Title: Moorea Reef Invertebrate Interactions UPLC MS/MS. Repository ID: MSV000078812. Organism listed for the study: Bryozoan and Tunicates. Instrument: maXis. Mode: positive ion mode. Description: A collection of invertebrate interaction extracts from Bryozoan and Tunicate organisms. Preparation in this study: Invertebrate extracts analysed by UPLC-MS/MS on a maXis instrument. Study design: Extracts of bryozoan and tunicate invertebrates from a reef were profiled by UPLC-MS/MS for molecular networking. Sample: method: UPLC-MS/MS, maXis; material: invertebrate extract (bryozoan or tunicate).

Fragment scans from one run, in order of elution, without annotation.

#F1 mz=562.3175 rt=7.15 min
#1 98.072;36
#2 156.105;40
#3 176.994;36
#4 184.075;84
#5 295.285;43
#6 309.171;38
#7 312.182;36
#8 355.323;42
#9 390.177;39
#10 457.262;46
#11 475.276;38
#12 501.295;100
#13 560.349;43
#14 562.309;44

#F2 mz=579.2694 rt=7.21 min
#1 149.957;18
#2 151.155;19
#3 184.074;41
#4 197.033;20
#5 255.127;17
#6 310.168;20
#7 316.919;21
#8 441.154;22
#9 501.253;18
#10 535.271;100
#11 536.276;68
#12 537.276;29
#13 538.265;18
#14 552.274;39

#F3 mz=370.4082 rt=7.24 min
#1 166.997;46
#2 174.184;52
#3 185.156;53
#4 202.216;100
#5 203.221;53
#6 223.813;48
#7 227.090;50
#8 230.249;62
#9 231.251;72
#10 258.284;58
#11 285.006;50
#12 309.169;68
#13 312.327;47
#14 354.408;47

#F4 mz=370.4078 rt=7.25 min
#1 103.134;6
#2 105.074;6
#3 166.067;5
#4 202.215;8
#5 212.232;14
#6 230.244;6
#7 231.247;5
#8 233.911;6
#9 241.120;5
#10 258.280;11
#11 311.033;5
#12 314.339;7
#13 352.390;9
#14 370.404;100

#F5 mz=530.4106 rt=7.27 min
#1 104.108;16
#2 115.858;14
#3 135.000;13
#4 138.051;13
#5 198.986;13
#6 200.201;15
#7 228.230;100
#8 228.266;13
#9 229.192;13
#10 229.231;46
#11 256.262;18
#12 327.188;13
#13 369.337;14
#14 530.405;73

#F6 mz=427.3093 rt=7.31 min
#1 105.070;47
#2 118.844;44
#3 132.104;54
#4 158.968;59
#5 161.104;50
#6 182.097;57
#7 184.071;84
#8 200.203;83
#9 256.274;44
#10 301.213;48
#11 310.851;48
#12 354.281;45
#13 382.339;49
#14 427.309;100

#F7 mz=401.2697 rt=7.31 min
#1 97.066;48
#2 109.106;96
#3 136.932;52
#4 140.090;46
#5 141.068;49
#6 172.117;54
#7 228.927;57
#8 230.247;100
#9 271.134;54
#10 285.140;48
#11 352.359;61
#12 363.190;62
#13 399.237;66
#14 399.315;71

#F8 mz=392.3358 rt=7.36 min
#1 103.059;24
#2 107.086;26
#3 136.929;26
#4 172.109;44
#5 174.124;25
#6 175.138;51
#7 184.983;26
#8 193.055;25
#9 226.152;24
#10 231.096;29
#11 276.270;29
#12 318.096;25
#13 363.179;25
#14 392.331;100

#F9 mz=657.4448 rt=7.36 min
#1 259.168;36
#2 267.121;91
#3 323.182;100
#4 344.666;31
#5 379.247;38
#6 412.165;24
#7 433.185;25
#8 471.235;50
#9 500.472;25
#10 518.494;33
#11 519.494;40
#12 520.515;25
#13 527.295;29
#14 528.313;25

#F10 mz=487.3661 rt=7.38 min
#1 107.084;60
#2 161.094;56
#3 185.210;62
#4 220.954;68
#5 228.233;63
#6 233.108;69
#7 245.167;73
#8 256.260;100
#9 257.272;78
#10 284.241;67
#11 331.222;63
#12 367.147;76
#13 404.796;65
#14 432.304;67

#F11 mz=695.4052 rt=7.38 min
#1 144.022;34
#2 181.159;33
#3 302.207;40
#4 307.256;37
#5 367.223;49
#6 524.474;33
#7 538.495;38
#8 542.495;42
#9 556.512;47
#10 564.431;42
#11 576.893;38
#12 619.372;37
#13 640.469;100
#14 641.474;39

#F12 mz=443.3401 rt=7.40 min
#1 119.086;74
#2 130.088;74
#3 156.008;91
#4 163.148;93
#5 199.148;93
#6 206.193;98
#7 227.179;76
#8 260.725;91
#9 270.272;78
#10 298.884;85
#11 342.192;100
#12 384.258;85
#13 417.422;87
#14 441.324;87

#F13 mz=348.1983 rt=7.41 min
#1 137.092;64
#2 185.050;89
#3 203.001;75
#4 219.174;100
#5 221.181;76
#6 231.137;68
#7 241.076;74
#8 249.107;83
#9 255.123;68
#10 259.167;69
#11 291.231;64
#12 302.886;64
#13 303.176;65
#14 331.214;68

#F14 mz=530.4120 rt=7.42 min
#1 102.088;2
#2 115.152;2
#3 179.047;2
#4 180.178;2
#5 228.232;100
#6 229.235;17
#7 272.258;2
#8 297.181;2
#9 309.166;3
#10 311.194;2
#11 370.309;2
#12 401.262;2
#13 414.769;2
#14 527.494;3

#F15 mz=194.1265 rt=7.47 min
#1 97.997;50
#2 102.967;35
#3 111.116;47
#4 112.994;40
#5 115.003;48
#6 119.965;30
#7 120.018;30
#8 121.000;60
#9 121.064;34
#10 123.112;45
#11 131.002;100
#12 149.076;49
#13 151.126;11
#14 167.020;58

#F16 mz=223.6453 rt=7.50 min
#1 53.991;15
#2 98.972;31
#3 112.991;23
#4 115.999;18
#5 119.007;15
#6 125.993;17
#7 131.001;100
#8 133.062;15
#9 133.101;16
#10 142.060;16
#11 149.013;36
#12 155.105;17
#13 176.076;16
#14 211.077;16

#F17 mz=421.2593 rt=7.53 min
#1 110.952;49
#2 123.035;48
#3 125.057;56
#4 133.107;49
#5 185.137;53
#6 189.123;51
#7 231.087;49
#8 309.135;100
#9 313.244;51
#10 331.226;54
#11 335.205;62
#12 339.135;51
#13 367.208;55
#14 412.270;51

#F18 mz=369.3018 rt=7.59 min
#1 103.023;44
#2 112.027;100
#3 131.001;62
#4 159.980;42
#5 177.992;58
#6 223.051;47
#7 256.264;46
#8 280.258;45
#9 313.205;62
#10 332.217;50
#11 343.183;46
#12 351.154;59
#13 353.300;52
#14 367.197;71

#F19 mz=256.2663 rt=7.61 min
#1 69.896;66
#2 93.067;74
#3 95.052;100
#4 101.940;74
#5 104.057;80
#6 111.082;66
#7 116.108;84
#8 145.031;74
#9 158.156;87
#10 166.978;64
#11 191.081;70
#12 198.941;77
#13 233.819;77
#14 234.952;64

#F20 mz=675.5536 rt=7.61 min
#1 264.267;17
#2 343.191;65
#3 348.198;24
#4 349.206;17
#5 350.253;34
#6 368.201;19
#7 373.209;25
#8 502.495;83
#9 503.494;20
#10 520.510;100
#11 521.508;36
#12 522.503;18
#13 581.241;24
#14 637.302;43

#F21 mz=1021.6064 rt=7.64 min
#1 367.204;12
#2 379.354;12
#3 383.269;11
#4 386.402;13
#5 389.214;11
#6 407.257;13
#7 427.302;13
#8 430.139;13
#9 691.314;100
#10 692.317;42
#11 693.290;18
#12 693.327;16
#13 693.510;11
#14 697.468;40

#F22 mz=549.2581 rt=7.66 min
#1 131.087;20
#2 184.073;100
#3 223.130;19
#4 349.200;18
#5 367.193;24
#6 419.184;29
#7 420.238;26
#8 476.219;48
#9 477.226;38
#10 503.241;21
#11 521.259;54
#12 522.249;34
#13 531.244;21
#14 532.241;30

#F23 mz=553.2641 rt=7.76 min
#1 181.025;23
#2 237.959;25
#3 241.216;25
#4 256.261;100
#5 278.254;24
#6 300.916;24
#7 327.169;26
#8 349.204;24
#9 369.379;24
#10 379.284;24
#11 402.203;28
#12 419.183;40
#13 551.268;46
#14 551.333;26

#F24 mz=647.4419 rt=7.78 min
#1 121.112;9
#2 126.051;9
#3 274.890;10
#4 278.957;10
#5 304.269;10
#6 327.241;9
#7 343.193;100
#8 344.196;37
#9 349.206;19
#10 361.203;24
#11 385.281;9
#12 520.502;14
#13 644.558;9
#14 645.217;11

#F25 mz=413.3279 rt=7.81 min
#1 69.961;16
#2 125.057;15
#3 136.930;14
#4 156.174;15
#5 157.103;18
#6 177.995;15
#7 228.230;16
#8 228.981;15
#9 237.826;14
#10 343.180;23
#11 354.348;14
#12 361.187;14
#13 411.139;14
#14 413.325;100

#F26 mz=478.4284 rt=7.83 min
#1 105.076;26
#2 149.127;22
#3 170.980;27
#4 176.140;22
#5 200.200;100
#6 261.973;26
#7 280.974;22
#8 307.116;23
#9 342.873;21
#10 353.726;23
#11 355.869;21
#12 387.270;30
#13 393.077;32
#14 444.379;21

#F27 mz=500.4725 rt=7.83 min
#1 200.199;60
#2 244.225;93
#3 245.239;23
#4 246.229;22
#5 262.236;30
#6 283.261;100
#7 284.269;42
#8 288.106;22
#9 297.172;30
#10 308.114;23
#11 337.205;31
#12 338.204;23
#13 393.095;30
#14 500.469;98

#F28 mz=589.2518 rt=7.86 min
#1 211.785;16
#2 279.060;14
#3 284.308;14
#4 325.090;15
#5 325.209;22
#6 356.177;13
#7 379.366;16
#8 387.294;13
#9 422.249;20
#10 448.291;15
#11 519.253;13
#12 529.222;14
#13 586.246;19
#14 589.246;100

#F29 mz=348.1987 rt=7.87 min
#1 113.057;8
#2 123.083;7
#3 193.033;8
#4 218.987;8
#5 219.173;100
#6 220.177;11
#7 221.084;7
#8 225.090;11
#9 234.142;8
#10 264.261;10
#11 264.892;7
#12 317.143;20
#13 335.151;32
#14 336.152;10

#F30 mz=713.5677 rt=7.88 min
#1 95.087;13
#2 119.093;14
#3 144.075;17
#4 257.222;19
#5 403.185;15
#6 478.320;15
#7 558.523;100
#8 559.521;48
#9 560.534;15
#10 572.533;22
#11 574.517;78
#12 575.513;42
#13 576.511;16
#14 659.291;23

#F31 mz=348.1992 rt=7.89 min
#1 67.003;10
#2 199.149;10
#3 203.143;11
#4 219.001;10
#5 219.174;100
#6 220.178;37
#7 221.143;10
#8 221.214;10
#9 259.167;11
#10 265.277;11
#11 317.141;15
#12 335.154;23
#13 336.170;11
#14 348.203;29

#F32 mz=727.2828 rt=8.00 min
#1 116.089;16
#2 184.071;54
#3 247.241;16
#4 339.288;60
#5 340.291;17
#6 351.367;17
#7 376.223;17
#8 414.688;17
#9 556.485;17
#10 570.521;23
#11 588.541;23
#12 659.282;100
#13 660.291;44
#14 661.286;26

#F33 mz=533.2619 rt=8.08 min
#1 102.040;4
#2 104.106;4
#3 279.227;6
#4 313.208;5
#5 329.100;6
#6 331.224;9
#7 500.218;5
#8 505.269;12
#9 506.272;5
#10 513.233;7
#11 515.242;100
#12 516.247;36
#13 517.244;12
#14 518.230;6

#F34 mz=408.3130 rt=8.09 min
#1 107.090;46
#2 121.103;35
#3 154.940;37
#4 164.102;40
#5 169.069;40
#6 176.113;55
#7 191.107;100
#8 215.127;41
#9 246.942;40
#10 285.023;38
#11 313.205;41
#12 359.240;54
#13 361.214;40
#14 379.013;47

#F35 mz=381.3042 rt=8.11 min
#1 98.902;36
#2 109.100;32
#3 116.050;43
#4 135.067;38
#5 174.941;34
#6 179.008;40
#7 202.973;32
#8 213.172;35
#9 218.119;33
#10 256.016;34
#11 267.205;37
#12 295.191;100
#13 313.203;75
#14 331.216;88

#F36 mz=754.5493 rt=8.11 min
#1 184.072;100
#2 185.075;20
#3 316.997;13
#4 365.306;17
#5 389.360;13
#6 395.186;16
#7 395.278;16
#8 549.491;15
#9 612.563;14
#10 691.316;19
#11 695.464;37
#12 696.453;17
#13 752.554;29
#14 754.539;35

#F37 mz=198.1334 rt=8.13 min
#1 75.726;5
#2 79.722;6
#3 104.264;31
#4 131.503;29
#5 163.148;18
#6 174.973;100
#7 194.986;26

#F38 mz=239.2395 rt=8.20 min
#1 57.956;21
#2 95.087;68
#3 109.100;33
#4 112.994;38
#5 134.940;31
#6 136.944;27
#7 149.011;100
#8 151.045;44
#9 182.946;10
#10 197.080;29
#11 225.113;26

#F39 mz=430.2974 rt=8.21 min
#1 102.942;18
#2 130.998;18
#3 142.084;21
#4 165.023;19
#5 169.087;20
#6 173.128;18
#7 249.192;18
#8 295.165;18
#9 318.169;32
#10 344.168;19
#11 345.179;25
#12 355.277;21
#13 427.468;17
#14 430.295;100

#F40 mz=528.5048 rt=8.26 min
#1 216.165;10
#2 244.233;41
#3 245.230;12
#4 272.258;38
#5 273.264;14
#6 283.263;100
#7 290.261;11
#8 311.294;45
#9 312.292;14
#10 327.235;11
#11 391.274;12
#12 496.340;11
#13 515.241;45
#14 528.499;100

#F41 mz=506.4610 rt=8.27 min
#1 103.058;5
#2 112.023;6
#3 141.012;5
#4 141.154;6
#5 200.201;40
#6 201.205;9
#7 228.231;100
#8 229.234;8
#9 230.236;6
#10 245.109;5
#11 344.729;5
#12 437.306;5
#13 468.394;6
#14 506.454;35

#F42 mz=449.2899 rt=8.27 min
#1 133.085;45
#2 157.103;44
#3 173.097;53
#4 185.080;48
#5 201.133;59
#6 268.269;47
#7 289.145;59
#8 347.228;62
#9 359.289;44
#10 367.208;59
#11 381.296;100
#12 418.306;49
#13 421.301;44
#14 447.279;62

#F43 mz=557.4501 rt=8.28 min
#1 245.152;15
#2 254.158;9
#3 255.171;9
#4 288.924;10
#5 376.254;12
#6 378.287;100
#7 378.334;9
#8 378.791;74
#9 379.294;33
#10 379.332;9
#11 379.797;9
#12 385.310;11
#13 501.752;9
#14 555.257;11

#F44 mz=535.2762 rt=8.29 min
#1 348.179;2
#2 447.225;4
#3 448.258;2
#4 461.228;2
#5 506.288;2
#6 507.231;2
#7 507.268;3
#8 508.274;3
#9 515.240;5
#10 516.241;4
#11 517.258;4
#12 533.253;15
#13 533.317;2
#14 535.269;100

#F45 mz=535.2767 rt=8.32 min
#1 178.054;3
#2 245.152;3
#3 312.283;3
#4 339.213;3
#5 378.324;3
#6 391.927;3
#7 433.270;3
#8 461.239;4
#9 506.230;3
#10 507.277;3
#11 514.240;3
#12 533.254;16
#13 533.367;3
#14 535.270;100

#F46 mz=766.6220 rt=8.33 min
#1 175.104;9
#2 184.073;100
#3 221.174;12
#4 222.177;11
#5 236.166;17
#6 250.175;12
#7 307.312;10
#8 364.299;9
#9 378.286;15
#10 387.289;42
#11 406.324;22
#12 406.800;10
#13 409.296;17
#14 411.341;10

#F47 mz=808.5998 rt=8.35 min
#1 184.073;100
#2 185.076;13
#3 186.077;9
#4 207.994;5
#5 247.137;6
#6 348.406;5
#7 367.261;6
#8 381.296;27
#9 382.296;5
#10 431.234;9
#11 448.713;5
#12 805.468;6
#13 806.570;5
#14 808.592;14

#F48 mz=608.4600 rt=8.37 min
#1 104.962;62
#2 225.131;47
#3 248.122;55
#4 255.136;51
#5 256.260;51
#6 311.292;100
#7 378.290;54
#8 423.246;52
#9 424.282;53
#10 431.816;59
#11 549.370;50
#12 558.225;51
#13 559.203;59
#14 593.367;56

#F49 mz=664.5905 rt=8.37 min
#1 97.066;8
#2 140.046;8
#3 220.851;8
#4 245.171;7
#5 275.187;8
#6 306.275;10
#7 320.156;10
#8 381.298;100
#9 382.301;21
#10 383.305;9
#11 385.129;8
#12 482.383;8
#13 504.510;8
#14 661.480;15

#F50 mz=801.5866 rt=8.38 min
#1 129.077;9
#2 184.073;63
#3 184.101;10
#4 323.235;11
#5 359.244;12
#6 415.273;21
#7 416.274;13
#8 443.267;100
#9 444.270;25
#10 445.273;9
#11 461.278;16
#12 681.535;9
#13 682.531;16
#14 756.564;11

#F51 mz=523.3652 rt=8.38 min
#1 173.083;27
#2 211.090;26
#3 223.058;27
#4 223.189;31
#5 245.118;27
#6 267.116;39
#7 288.151;29
#8 343.732;29
#9 370.286;27
#10 378.290;27
#11 461.433;30
#12 518.172;28
#13 520.479;26
#14 523.360;100

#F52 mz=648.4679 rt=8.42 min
#1 119.089;24
#2 125.128;30
#3 220.933;56
#4 226.947;24
#5 257.173;100
#6 258.180;36
#7 307.300;25
#8 340.355;24
#9 392.288;33
#10 502.499;30
#11 522.529;66
#12 595.165;25
#13 599.234;24
#14 645.232;23

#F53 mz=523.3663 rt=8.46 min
#1 119.080;63
#2 186.183;72
#3 197.983;75
#4 200.208;91
#5 237.103;74
#6 240.150;100
#7 271.245;71
#8 277.173;68
#9 296.181;80
#10 349.186;75
#11 365.253;83
#12 409.287;69
#13 450.877;78
#14 476.308;75

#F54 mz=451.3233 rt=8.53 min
#1 153.061;43
#2 169.121;42
#3 220.104;45
#4 258.280;100
#5 281.138;43
#6 283.099;51
#7 321.093;49
#8 340.319;54
#9 349.223;53
#10 349.290;46
#11 367.194;67
#12 369.208;57
#13 370.087;43
#14 449.254;45

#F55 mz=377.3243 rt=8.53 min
#1 62.077;28
#2 109.102;28
#3 135.116;31
#4 140.045;28
#5 157.099;98
#6 159.119;100
#7 159.980;34
#8 160.123;31
#9 163.980;28
#10 171.119;36
#11 208.126;33
#12 219.202;26
#13 225.163;30
#14 337.218;32

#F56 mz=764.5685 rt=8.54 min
#1 114.136;12
#2 164.014;17
#3 184.073;100
#4 227.182;12
#5 387.293;29
#6 424.891;21
#7 578.555;16
#8 612.573;12
#9 624.531;13
#10 626.589;17
#11 705.479;17
#12 709.529;16
#13 762.571;16
#14 764.574;14

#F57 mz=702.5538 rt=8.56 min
#1 158.963;33
#2 184.072;100
#3 226.956;40
#4 251.243;47
#5 325.278;79
#6 339.286;51
#7 362.929;48
#8 378.267;35
#9 424.278;35
#10 528.487;32
#11 546.527;34
#12 550.571;36
#13 659.311;29
#14 699.567;34

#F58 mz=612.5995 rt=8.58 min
#1 100.854;13
#2 177.182;14
#3 181.127;13
#4 208.123;15
#5 256.264;15
#6 270.283;13
#7 284.296;40
#8 311.292;100
#9 312.296;34
#10 312.330;40
#11 440.406;14
#12 609.527;15
#13 610.443;24
#14 612.596;26

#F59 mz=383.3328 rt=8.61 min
#1 63.905;44
#2 97.068;49
#3 131.091;45
#4 133.098;44
#5 143.084;75
#6 149.152;45
#7 157.100;75
#8 211.144;100
#9 213.161;56
#10 227.165;44
#11 231.169;60
#12 252.203;44
#13 253.190;45
#14 365.322;61

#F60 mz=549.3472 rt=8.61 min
#1 135.053;77
#2 149.132;84
#3 155.041;66
#4 184.054;71
#5 185.084;81
#6 207.063;62
#7 225.070;100
#8 225.146;73
#9 226.072;64
#10 277.190;60
#11 460.392;67
#12 469.867;60
#13 489.316;75
#14 547.431;75

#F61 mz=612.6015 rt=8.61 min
#1 130.852;13
#2 139.075;10
#3 222.136;10
#4 249.170;10
#5 260.177;11
#6 283.262;10
#7 284.291;37
#8 311.293;100
#9 312.305;20
#10 312.325;17
#11 357.222;11
#12 479.326;10
#13 551.325;10
#14 610.306;11

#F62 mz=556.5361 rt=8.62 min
#1 216.926;5
#2 238.251;7
#3 256.269;7
#4 269.228;5
#5 281.188;5
#6 283.261;75
#7 284.267;15
#8 284.301;8
#9 300.287;69
#10 301.289;11
#11 302.291;6
#12 311.295;8
#13 554.380;5
#14 556.530;100

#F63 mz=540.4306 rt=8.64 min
#1 111.041;15
#2 256.264;22
#3 257.263;16
#4 274.277;15
#5 283.263;17
#6 287.035;17
#7 349.179;14
#8 349.283;15
#9 365.389;17
#10 437.365;14
#11 537.271;18
#12 538.401;15
#13 538.511;16
#14 540.426;100

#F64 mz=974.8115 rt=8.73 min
#1 200.146;7
#2 258.070;6
#3 463.302;100
#4 464.304;17
#5 465.317;8
#6 512.496;6
#7 534.486;9
#8 535.487;15
#9 536.489;9
#10 580.506;6
#11 601.232;6
#12 693.288;6
#13 910.521;7
#14 963.046;6

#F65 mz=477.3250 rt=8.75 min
#1 105.070;30
#2 153.056;27
#3 172.075;31
#4 219.136;26
#5 224.940;28
#6 230.927;28
#7 235.166;26
#8 325.198;27
#9 357.166;26
#10 363.020;32
#11 365.192;100
#12 366.195;31
#13 387.052;28
#14 439.497;31

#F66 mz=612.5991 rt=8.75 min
#1 119.085;9
#2 159.081;8
#3 216.929;8
#4 219.105;8
#5 238.733;9
#6 257.269;8
#7 311.292;100
#8 312.298;15
#9 313.297;11
#10 324.198;9
#11 329.242;48
#12 330.242;17
#13 341.267;8
#14 553.363;13

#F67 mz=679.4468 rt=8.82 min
#1 239.234;41
#2 274.182;43
#3 279.085;51
#4 326.207;50
#5 361.151;41
#6 397.785;50
#7 510.405;41
#8 521.503;50
#9 522.521;100
#10 522.601;41
#11 544.504;52
#12 544.570;45
#13 613.359;44
#14 677.424;87

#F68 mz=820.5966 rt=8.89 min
#1 115.075;4
#2 119.088;4
#3 184.072;100
#4 185.078;5
#5 186.072;4
#6 187.012;4
#7 187.080;4
#8 311.234;4
#9 316.282;4
#10 335.282;4
#11 389.303;6
#12 516.819;4
#13 816.516;6
#14 820.593;16

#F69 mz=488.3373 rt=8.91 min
#1 82.897;16
#2 123.041;17
#3 135.079;17
#4 177.108;19
#5 226.955;21
#6 227.957;15
#7 251.083;17
#8 288.922;15
#9 348.894;20
#10 355.143;18
#11 355.256;21
#12 356.261;14
#13 375.329;14
#14 488.332;100

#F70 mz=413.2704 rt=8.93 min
#1 79.058;37
#2 130.078;30
#3 140.984;35
#4 145.109;43
#5 171.003;100
#6 171.025;28
#7 189.013;82
#8 191.022;31
#9 211.159;29
#10 212.151;31
#11 301.143;98
#12 302.151;34
#13 303.150;30
#14 413.272;76

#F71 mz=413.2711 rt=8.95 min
#1 131.086;21
#2 133.071;18
#3 148.099;19
#4 162.938;16
#5 171.006;33
#6 176.148;21
#7 189.016;85
#8 230.927;19
#9 254.977;17
#10 301.137;100
#11 313.219;18
#12 316.142;18
#13 352.352;18
#14 413.269;36

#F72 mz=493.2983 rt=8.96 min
#1 168.070;31
#2 220.928;31
#3 236.229;32
#4 242.912;29
#5 267.085;31
#6 268.276;33
#7 288.917;40
#8 300.893;31
#9 331.147;33
#10 355.247;52
#11 414.171;31
#12 433.356;33
#13 464.483;100
#14 465.493;41

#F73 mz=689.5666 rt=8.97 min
#1 97.009;22
#2 201.062;22
#3 226.947;22
#4 365.195;22
#5 371.405;21
#6 516.516;30
#7 517.514;33
#8 530.526;32
#9 534.521;100
#10 535.526;40
#11 538.461;29
#12 548.543;57
#13 549.549;24
#14 636.450;28

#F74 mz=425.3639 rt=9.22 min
#1 126.981;100
#2 132.088;61
#3 135.113;70
#4 159.119;91
#5 163.151;76
#6 196.004;70
#7 226.066;82
#8 229.069;94
#9 241.921;65
#10 249.751;69
#11 299.359;76
#12 369.215;57
#13 387.208;61
#14 419.278;96

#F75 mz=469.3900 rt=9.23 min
#1 172.114;7
#2 187.984;6
#3 229.018;6
#4 256.265;7
#5 298.156;8
#6 306.772;10
#7 339.930;7
#8 352.326;8
#9 370.079;8
#10 374.439;10
#11 376.192;7
#12 392.908;9
#13 433.976;9
#14 469.384;100

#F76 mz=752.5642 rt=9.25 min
#1 48.008;23
#2 164.008;33
#3 168.070;27
#4 184.073;100
#5 267.202;21
#6 287.237;22
#7 300.227;25
#8 365.305;30
#9 441.885;25
#10 589.558;27
#11 613.556;28
#12 614.546;28
#13 695.501;25
#14 709.513;34

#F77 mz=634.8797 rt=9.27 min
#1 158.966;58
#2 159.810;11
#3 183.137;13
#4 184.068;13
#5 205.991;11
#6 225.077;12
#7 226.950;100
#8 311.237;12
#9 362.921;14
#10 385.270;11
#11 428.327;11
#12 449.325;13
#13 502.892;14
#14 553.400;11

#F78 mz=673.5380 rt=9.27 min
#1 164.005;33
#2 213.166;34
#3 262.251;34
#4 294.279;40
#5 296.259;47
#6 516.503;100
#7 517.475;41
#8 518.496;43
#9 534.485;72
#10 534.523;90
#11 535.533;64
#12 536.492;48
#13 612.531;34
#14 671.566;33

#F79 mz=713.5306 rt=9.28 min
#1 119.085;15
#2 159.114;15
#3 184.070;14
#4 262.252;42
#5 325.277;15
#6 378.331;22
#7 516.475;15
#8 535.494;19
#9 540.473;18
#10 556.488;22
#11 558.486;100
#12 559.491;52
#13 654.445;17
#14 710.562;14

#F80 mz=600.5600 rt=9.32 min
#1 119.130;20
#2 135.000;19
#3 226.952;38
#4 235.154;19
#5 268.012;23
#6 283.260;44
#7 284.256;25
#8 290.282;21
#9 311.292;45
#10 312.291;65
#11 349.208;25
#12 433.297;18
#13 598.368;18
#14 600.558;100

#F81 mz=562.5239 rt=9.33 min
#1 104.106;17
#2 158.964;29
#3 222.091;22
#4 226.949;81
#5 256.263;100
#6 257.267;45
#7 283.300;20
#8 284.295;71
#9 285.300;17
#10 323.243;18
#11 496.354;25
#12 530.304;19
#13 536.883;18
#14 560.396;20

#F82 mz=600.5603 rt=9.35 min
#1 146.981;16
#2 164.128;18
#3 226.951;44
#4 283.263;72
#5 283.292;23
#6 284.272;16
#7 290.269;17
#8 294.954;19
#9 311.292;100
#10 312.296;37
#11 431.912;17
#12 541.345;16
#13 552.349;27
#14 574.314;16

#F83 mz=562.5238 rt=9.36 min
#1 105.070;14
#2 120.002;15
#3 158.965;23
#4 226.948;48
#5 256.261;100
#6 256.310;13
#7 257.260;16
#8 284.290;41
#9 285.302;15
#10 286.314;13
#11 314.301;12
#12 337.336;12
#13 501.387;16
#14 559.406;12

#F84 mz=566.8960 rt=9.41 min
#1 121.098;14
#2 158.965;17
#3 159.124;14
#4 226.950;100
#5 294.936;20
#6 299.266;14
#7 312.333;14
#8 327.198;15
#9 362.923;47
#10 389.226;13
#11 430.912;22
#12 430.953;15
#13 501.742;13
#14 555.554;13

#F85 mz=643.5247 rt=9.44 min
#1 119.104;18
#2 149.132;23
#3 196.176;19
#4 209.082;18
#5 262.251;31
#6 284.300;18
#7 301.204;18
#8 312.314;35
#9 340.370;23
#10 447.319;18
#11 500.483;41
#12 518.490;100
#13 519.489;26
#14 643.529;22

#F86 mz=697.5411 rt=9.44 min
#1 162.028;18
#2 256.260;30
#3 325.273;100
#4 357.282;16
#5 378.279;35
#6 525.483;21
#7 542.494;69
#8 543.493;23
#9 556.506;19
#10 558.476;35
#11 558.515;20
#12 559.525;30
#13 561.501;16
#14 695.597;22

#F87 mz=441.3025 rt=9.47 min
#1 112.114;55
#2 122.101;59
#3 123.039;60
#4 137.065;59
#5 147.077;52
#6 184.067;56
#7 189.014;100
#8 230.135;55
#9 298.183;84
#10 315.160;88
#11 333.194;58
#12 333.310;56
#13 350.707;56
#14 356.177;71

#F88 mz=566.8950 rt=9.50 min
#1 83.087;15
#2 104.106;16
#3 147.089;15
#4 153.029;15
#5 158.962;58
#6 177.113;16
#7 226.162;16
#8 226.949;100
#9 284.295;28
#10 309.244;17
#11 311.283;16
#12 311.325;15
#13 562.119;17
#14 564.626;21

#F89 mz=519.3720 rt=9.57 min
#1 212.249;27
#2 239.237;19
#3 258.227;21
#4 351.192;24
#5 374.832;28
#6 407.243;100
#7 407.294;20
#8 408.241;33
#9 409.252;24
#10 410.254;22
#11 451.681;20
#12 459.304;19
#13 487.376;22
#14 517.538;20

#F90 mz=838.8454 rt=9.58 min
#1 184.076;100
#2 226.952;37
#3 256.288;13
#4 266.214;11
#5 335.231;12
#6 362.926;54
#7 366.911;13
#8 377.266;11
#9 430.911;56
#10 498.905;12
#11 534.811;13
#12 556.531;12
#13 771.507;20
#14 775.504;20

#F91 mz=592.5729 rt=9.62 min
#1 102.941;20
#2 104.104;16
#3 140.958;19
#4 144.056;19
#5 148.085;18
#6 184.889;17
#7 283.260;57
#8 284.262;20
#9 285.202;17
#10 336.324;100
#11 337.330;24
#12 354.333;21
#13 496.318;19
#14 590.881;20
